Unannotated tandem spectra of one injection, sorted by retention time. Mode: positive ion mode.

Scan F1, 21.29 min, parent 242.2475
```text
149.083 / 5
156.030 / 5
164.036 / 6
169.208 / 6
182.054 / 12
183.132 / 14
194.971 / 5
196.207 / 29
197.231 / 13
206.183 / 10
207.078 / 6
213.167 / 10
214.211 / 13
224.172 / 100
225.119 / 38
```

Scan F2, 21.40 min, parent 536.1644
```text
147.065 / 4
149.044 / 61
167.055 / 19
221.083 / 11
223.063 / 8
225.042 / 8
239.093 / 6
281.050 / 56
299.061 / 100
326.965 / 7
341.016 / 7
344.975 / 32
359.027 / 12
415.035 / 18
```

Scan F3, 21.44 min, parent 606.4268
```text
184.076 / 21
265.297 / 59
267.336 / 19
309.296 / 37
465.477 / 17
466.508 / 23
467.415 / 14
492.484 / 17
493.542 / 59
494.430 / 57
531.546 / 16
532.594 / 13
548.467 / 17
551.351 / 19
565.514 / 14
574.415 / 16
587.284 / 14
588.572 / 100
589.459 / 35
595.083 / 64
597.886 / 33
598.489 / 13
```

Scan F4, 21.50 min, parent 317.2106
```text
135.035 / 37
149.056 / 11
163.109 / 14
175.106 / 13
177.196 / 5
187.086 / 7
189.141 / 7
191.076 / 44
195.159 / 13
215.238 / 12
217.197 / 8
219.123 / 5
233.203 / 14
241.167 / 6
243.169 / 17
257.216 / 5
261.241 / 18
271.271 / 30
281.281 / 21
289.301 / 93
299.210 / 100
300.082 / 6
```

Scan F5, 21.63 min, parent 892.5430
```text
229.088 / 16
270.993 / 100
283.270 / 4
343.152 / 7
385.011 / 18
457.403 / 14
499.362 / 9
544.491 / 9
571.437 / 10
613.418 / 7
679.469 / 36
687.529 / 7
729.498 / 6
801.467 / 11
807.705 / 5
843.525 / 42
875.693 / 10
```

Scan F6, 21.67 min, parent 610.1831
```text
149.044 / 17
167.055 / 4
221.083 / 27
239.094 / 17
281.050 / 11
285.009 / 26
299.061 / 22
344.975 / 5
355.069 / 100
400.983 / 11
415.035 / 10
418.994 / 7
```

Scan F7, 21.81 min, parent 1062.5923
```text
269.293 / 13
732.503 / 6
777.188 / 13
816.866 / 8
859.701 / 7
912.759 / 7
920.500 / 6
926.698 / 10
945.698 / 9
951.630 / 13
961.841 / 8
968.669 / 6
975.892 / 7
981.691 / 7
986.759 / 9
1004.240 / 10
1027.839 / 10
1030.910 / 9
1036.445 / 8
1044.706 / 30
1045.660 / 100
1053.321 / 8
```

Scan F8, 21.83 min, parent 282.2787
```text
81.049 / 4
97.125 / 4
111.127 / 6
121.089 / 7
123.143 / 6
135.144 / 6
165.106 / 5
208.199 / 6
212.167 / 8
222.214 / 9
223.170 / 5
236.122 / 4
238.230 / 5
240.288 / 9
246.253 / 5
247.214 / 20
250.198 / 5
252.225 / 83
254.284 / 7
263.321 / 6
264.240 / 100
265.226 / 57
```

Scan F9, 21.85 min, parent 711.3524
```text
283.235 / 4
653.352 / 100
678.507 / 6
693.732 / 13
702.360 / 17
703.183 / 4
```

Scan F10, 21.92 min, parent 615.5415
```text
460.511 / 7
476.516 / 35
502.564 / 13
503.539 / 100
```

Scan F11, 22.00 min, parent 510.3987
```text
184.035 / 4
255.207 / 10
492.393 / 15
493.430 / 100
```

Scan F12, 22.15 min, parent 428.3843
```text
185.163 / 6
208.937 / 7
266.228 / 4
269.241 / 9
270.258 / 10
281.297 / 5
285.219 / 8
288.261 / 5
309.235 / 5
315.214 / 5
316.287 / 13
318.906 / 100
340.996 / 31
346.960 / 4
365.372 / 11
368.168 / 6
370.337 / 5
383.420 / 10
392.714 / 5
393.471 / 7
410.352 / 45
411.321 / 48
```

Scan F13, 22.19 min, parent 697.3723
```text
103.039 / 11
184.073 / 5
197.069 / 4
255.230 / 23
256.235 / 14
269.248 / 9
270.250 / 5
369.181 / 39
377.091 / 5
433.152 / 10
526.358 / 4
577.519 / 6
583.256 / 15
599.500 / 5
611.324 / 58
612.330 / 6
639.318 / 100
641.320 / 5
```

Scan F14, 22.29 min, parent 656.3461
```text
255.256 / 77
581.528 / 12
597.563 / 4
598.599 / 9
600.472 / 13
611.561 / 6
621.604 / 5
638.639 / 23
639.570 / 100
```

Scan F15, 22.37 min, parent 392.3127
```text
220.140 / 8
221.142 / 13
222.165 / 7
233.175 / 4
250.190 / 29
261.168 / 6
262.187 / 70
276.193 / 7
279.159 / 4
280.172 / 4
347.302 / 7
374.313 / 100
375.359 / 12
```

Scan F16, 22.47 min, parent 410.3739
```text
255.214 / 5
279.223 / 7
280.255 / 9
281.171 / 6
294.331 / 4
336.280 / 4
337.307 / 5
350.324 / 6
351.327 / 7
352.327 / 90
354.264 / 7
364.438 / 7
369.066 / 36
374.355 / 8
375.370 / 7
378.290 / 9
392.339 / 100
393.375 / 38
```

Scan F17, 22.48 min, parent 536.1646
```text
149.044 / 51
167.055 / 15
221.083 / 10
223.062 / 9
225.041 / 4
239.094 / 7
281.050 / 57
299.061 / 100
326.964 / 4
341.016 / 8
344.975 / 21
359.027 / 16
415.035 / 45
```

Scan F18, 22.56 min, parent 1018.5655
```text
283.331 / 42
309.212 / 7
327.327 / 4
493.366 / 14
525.450 / 5
549.527 / 10
587.605 / 5
613.342 / 6
657.462 / 5
719.565 / 5
777.593 / 40
832.854 / 5
833.673 / 29
842.717 / 4
877.360 / 5
931.820 / 5
944.632 / 5
974.346 / 4
982.633 / 5
983.887 / 9
1001.239 / 31
1001.855 / 100
```

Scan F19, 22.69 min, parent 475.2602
```text
209.150 / 6
289.061 / 54
307.072 / 43
321.275 / 13
345.124 / 100
363.134 / 71
363.273 / 22
401.186 / 60
419.196 / 41
```

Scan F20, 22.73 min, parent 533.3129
```text
361.303 / 6
391.460 / 9
403.425 / 11
415.444 / 8
419.288 / 6
420.428 / 11
421.462 / 11
445.476 / 10
448.432 / 10
459.433 / 17
473.452 / 36
474.447 / 22
475.506 / 30
477.411 / 27
487.488 / 17
497.454 / 21
498.523 / 7
501.412 / 10
514.584 / 19
515.517 / 100
516.517 / 66
524.723 / 15
```

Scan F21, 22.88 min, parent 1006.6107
```text
229.079 / 17
271.021 / 100
385.138 / 23
403.307 / 8
457.335 / 31
499.417 / 16
517.242 / 8
571.508 / 18
613.420 / 14
685.569 / 13
686.397 / 8
727.696 / 13
801.525 / 8
843.615 / 15
915.785 / 14
957.525 / 47
968.552 / 9
970.751 / 10
972.803 / 8
974.667 / 11
989.046 / 17
989.813 / 8
```

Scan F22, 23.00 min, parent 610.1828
```text
149.044 / 19
167.055 / 5
221.083 / 28
239.094 / 18
266.998 / 4
281.050 / 14
285.009 / 34
299.061 / 22
344.975 / 6
355.068 / 100
400.983 / 12
415.035 / 10
418.994 / 8
```

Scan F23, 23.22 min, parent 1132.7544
```text
99.044 / 5
133.085 / 12
171.137 / 17
199.169 / 7
227.200 / 16
309.278 / 100
```

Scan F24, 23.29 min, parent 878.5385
```text
107.139 / 28
133.084 / 38
167.805 / 31
169.898 / 38
184.072 / 100
289.991 / 36
307.009 / 36
444.824 / 35
498.816 / 34
515.351 / 29
551.451 / 34
616.759 / 36
787.215 / 34
791.444 / 81
```

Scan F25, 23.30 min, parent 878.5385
```text
271.299 / 7
594.347 / 10
663.386 / 9
679.327 / 12
693.861 / 6
712.535 / 7
720.821 / 9
741.596 / 7
791.638 / 37
793.625 / 6
804.702 / 7
812.105 / 6
814.622 / 7
817.745 / 13
818.699 / 12
820.733 / 8
841.896 / 8
843.685 / 8
845.070 / 10
846.660 / 12
860.641 / 53
861.683 / 100
```

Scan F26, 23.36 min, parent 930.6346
```text
283.284 / 38
913.125 / 11
913.773 / 100
```

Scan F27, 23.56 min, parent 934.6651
```text
283.242 / 45
415.262 / 6
916.964 / 10
917.763 / 100
```

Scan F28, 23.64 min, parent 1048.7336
```text
309.284 / 42
353.324 / 7
441.371 / 7
1031.813 / 100
```

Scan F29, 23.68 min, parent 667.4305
```text
184.110 / 13
407.441 / 18
465.059 / 12
467.321 / 13
476.418 / 20
517.519 / 100
573.680 / 15
593.437 / 20
600.219 / 13
604.584 / 12
607.440 / 31
609.512 / 80
618.150 / 23
623.418 / 14
631.499 / 14
632.695 / 46
635.564 / 20
640.782 / 23
648.789 / 14
649.632 / 78
650.730 / 73
658.819 / 14
```

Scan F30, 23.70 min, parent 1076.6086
```text
283.248 / 100
777.664 / 4
791.719 / 4
877.743 / 5
989.667 / 5
1058.770 / 10
1059.792 / 56
```

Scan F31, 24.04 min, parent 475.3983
```text
321.309 / 25
363.306 / 100
363.985 / 5
403.413 / 8
419.252 / 26
457.425 / 6
460.461 / 24
```

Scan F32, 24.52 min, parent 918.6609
```text
133.085 / 25
134.089 / 6
177.111 / 4
309.277 / 100
310.281 / 96
311.284 / 38
```

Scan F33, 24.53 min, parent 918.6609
```text
309.248 / 16
310.230 / 18
311.279 / 7
353.301 / 4
831.752 / 4
900.922 / 11
901.748 / 100
918.666 / 17
```

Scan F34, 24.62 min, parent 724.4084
```text
340.334 / 6
493.433 / 7
594.647 / 8
625.671 / 17
626.708 / 6
637.486 / 28
639.818 / 9
661.509 / 17
664.542 / 18
665.638 / 14
666.585 / 6
675.556 / 41
688.587 / 7
689.651 / 17
690.578 / 30
691.678 / 7
692.611 / 10
694.649 / 8
697.651 / 7
706.512 / 100
707.592 / 51
716.250 / 7
```

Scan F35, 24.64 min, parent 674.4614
```text
527.400 / 4
545.325 / 64
583.418 / 17
600.774 / 25
601.440 / 100
639.532 / 26
656.636 / 23
657.494 / 81
665.770 / 8
```

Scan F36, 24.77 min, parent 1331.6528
```text
278.221 / 10
390.104 / 19
494.801 / 11
543.564 / 30
691.643 / 17
694.711 / 100
796.395 / 17
808.633 / 13
838.989 / 12
868.757 / 15
931.911 / 10
960.575 / 25
962.160 / 12
1012.583 / 54
1157.961 / 90
1218.128 / 30
1231.758 / 41
1257.950 / 33
1269.081 / 44
1280.990 / 16
1290.702 / 24
1313.834 / 48
```

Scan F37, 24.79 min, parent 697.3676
```text
102.127 / 11
283.262 / 22
393.086 / 6
525.180 / 18
581.240 / 100
582.251 / 5
637.302 / 33
659.284 / 16
```

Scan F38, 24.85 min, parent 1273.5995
```text
525.250 / 13
581.350 / 38
637.417 / 100
```

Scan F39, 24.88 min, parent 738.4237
```text
255.233 / 10
283.320 / 14
284.283 / 11
486.814 / 11
564.222 / 11
597.558 / 10
626.533 / 11
637.385 / 71
664.452 / 17
678.714 / 10
679.836 / 10
680.601 / 19
689.601 / 10
693.716 / 18
697.404 / 9
702.671 / 12
703.513 / 11
706.709 / 11
711.360 / 8
720.521 / 100
721.565 / 54
729.872 / 23
```

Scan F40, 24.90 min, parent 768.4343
```text
444.210 / 17
611.172 / 14
627.688 / 97
637.146 / 39
659.625 / 29
660.428 / 18
661.508 / 25
668.639 / 14
677.845 / 14
681.697 / 15
687.529 / 18
692.743 / 24
694.723 / 15
708.713 / 46
709.715 / 49
710.676 / 15
733.636 / 88
736.602 / 43
738.827 / 23
750.489 / 96
751.620 / 100
760.331 / 69
```

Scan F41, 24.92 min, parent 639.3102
```text
393.085 / 4
394.088 / 8
395.090 / 7
526.181 / 14
527.184 / 30
582.243 / 23
583.247 / 100
639.309 / 17
```

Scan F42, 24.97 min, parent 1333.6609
```text
390.974 / 12
659.508 / 24
695.231 / 9
697.384 / 21
860.654 / 30
915.736 / 23
929.318 / 21
945.414 / 23
1043.975 / 79
1061.841 / 64
1101.140 / 28
1105.661 / 65
1155.580 / 31
1188.758 / 22
1259.719 / 17
1260.914 / 57
1288.934 / 14
1291.158 / 34
1298.026 / 41
1301.821 / 63
1303.650 / 100
1316.094 / 41
```

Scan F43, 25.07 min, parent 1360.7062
```text
617.016 / 33
648.311 / 19
695.338 / 13
726.499 / 27
786.741 / 38
959.801 / 54
973.816 / 50
1043.486 / 100
1054.209 / 22
1079.693 / 51
1099.402 / 26
1173.644 / 88
1231.495 / 17
1234.853 / 41
1239.041 / 32
1276.780 / 40
1300.570 / 62
1317.615 / 19
1344.270 / 78
1345.424 / 48
```

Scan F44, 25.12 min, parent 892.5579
```text
256.262 / 15
393.086 / 6
525.179 / 20
581.240 / 100
637.303 / 29
```

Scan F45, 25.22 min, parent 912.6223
```text
227.170 / 67
227.779 / 5
309.293 / 23
894.820 / 9
895.737 / 100
```

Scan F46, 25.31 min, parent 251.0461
```text
177.216 / 7
191.207 / 5
233.233 / 100
```

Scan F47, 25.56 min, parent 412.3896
```text
228.009 / 4
239.145 / 4
267.319 / 5
324.392 / 5
340.800 / 5
352.215 / 15
353.332 / 11
354.378 / 17
355.311 / 7
356.398 / 5
366.401 / 13
367.252 / 5
368.360 / 5
370.361 / 9
375.022 / 8
376.461 / 17
377.428 / 21
393.347 / 23
394.417 / 100
395.361 / 74
```

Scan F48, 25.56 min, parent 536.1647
```text
149.044 / 50
167.055 / 14
221.083 / 11
223.063 / 10
239.094 / 7
281.050 / 59
299.061 / 100
326.965 / 5
341.017 / 8
344.975 / 21
359.027 / 18
415.035 / 44
```

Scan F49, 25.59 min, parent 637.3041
```text
337.022 / 6
393.085 / 15
469.115 / 4
525.178 / 37
581.240 / 100
637.302 / 15
```

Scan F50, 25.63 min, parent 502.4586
```text
363.367 / 42
389.432 / 9
390.396 / 100
485.404 / 5
```

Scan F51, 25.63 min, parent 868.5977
```text
171.137 / 97
199.168 / 10
227.199 / 100
309.278 / 10
```

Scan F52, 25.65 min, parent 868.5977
```text
199.187 / 7
227.215 / 96
309.330 / 17
487.439 / 7
850.580 / 6
851.681 / 100
```

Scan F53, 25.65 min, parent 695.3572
```text
102.127 / 12
124.088 / 4
184.072 / 100
185.078 / 7
211.845 / 5
235.012 / 4
283.262 / 8
309.278 / 20
310.280 / 26
311.283 / 18
384.125 / 6
440.409 / 6
469.314 / 5
483.571 / 5
522.828 / 5
635.285 / 9
```

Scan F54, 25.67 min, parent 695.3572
```text
184.031 / 13
283.169 / 10
309.333 / 14
310.378 / 14
311.265 / 24
510.508 / 10
597.489 / 14
608.409 / 12
610.410 / 7
621.461 / 8
634.490 / 8
635.469 / 28
636.466 / 14
637.586 / 15
659.785 / 9
662.198 / 7
663.330 / 11
676.623 / 17
677.621 / 100
678.571 / 79
686.510 / 14
687.181 / 13
```

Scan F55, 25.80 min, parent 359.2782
```text
123.091 / 7
135.018 / 15
159.144 / 6
163.033 / 5
177.180 / 12
191.038 / 13
205.209 / 7
219.138 / 8
233.121 / 23
246.299 / 6
247.178 / 34
261.217 / 9
275.231 / 8
285.241 / 6
301.298 / 9
303.135 / 11
313.224 / 11
317.367 / 5
331.306 / 16
340.412 / 15
341.274 / 100
342.331 / 18
```

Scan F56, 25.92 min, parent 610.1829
```text
149.044 / 15
167.055 / 4
221.084 / 24
239.094 / 17
281.050 / 13
285.009 / 27
299.061 / 21
344.975 / 5
355.069 / 100
400.984 / 10
415.035 / 10
418.994 / 7
```

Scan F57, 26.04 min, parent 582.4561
```text
283.299 / 19
525.319 / 6
526.294 / 32
564.694 / 6
565.528 / 100
```

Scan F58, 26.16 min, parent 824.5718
```text
171.137 / 100
199.168 / 10
227.199 / 98
309.278 / 4
```

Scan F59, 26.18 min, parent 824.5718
```text
171.192 / 20
199.149 / 4
227.207 / 100
309.386 / 7
487.475 / 5
806.531 / 8
807.659 / 82
```

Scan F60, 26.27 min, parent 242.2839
```text
99.042 / 2
114.141 / 1
116.136 / 1
150.159 / 1
157.203 / 1
182.193 / 2
189.092 / 1
196.239 / 7
199.245 / 2
200.253 / 4
224.233 / 16
225.210 / 8
242.286 / 100
```

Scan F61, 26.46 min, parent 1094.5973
```text
341.326 / 13
493.391 / 36
625.430 / 30
777.498 / 100
909.600 / 39
1076.708 / 4
1077.769 / 6
```

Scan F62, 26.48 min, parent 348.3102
```text
89.073 / 11
123.140 / 6
133.058 / 25
151.078 / 93
152.065 / 42
165.132 / 13
195.172 / 11
208.194 / 7
217.173 / 6
235.199 / 6
246.311 / 6
249.287 / 7
285.224 / 10
286.333 / 44
290.312 / 11
291.230 / 6
313.166 / 22
320.397 / 6
329.177 / 7
330.256 / 100
331.197 / 99
332.254 / 7
```

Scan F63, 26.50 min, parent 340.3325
```text
228.224 / 4
267.284 / 65
282.353 / 5
284.292 / 8
285.293 / 7
294.342 / 8
298.333 / 37
305.351 / 5
322.345 / 100
323.386 / 25
```

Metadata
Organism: Homo sapiens
Acquired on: LTQ Orbitrap Velos
This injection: treatment: mock infection (control); material: primary lung fibroblasts; method: lipidomics LC-MS/MS, HSST3 column, positive mode; time: 0 h
Study: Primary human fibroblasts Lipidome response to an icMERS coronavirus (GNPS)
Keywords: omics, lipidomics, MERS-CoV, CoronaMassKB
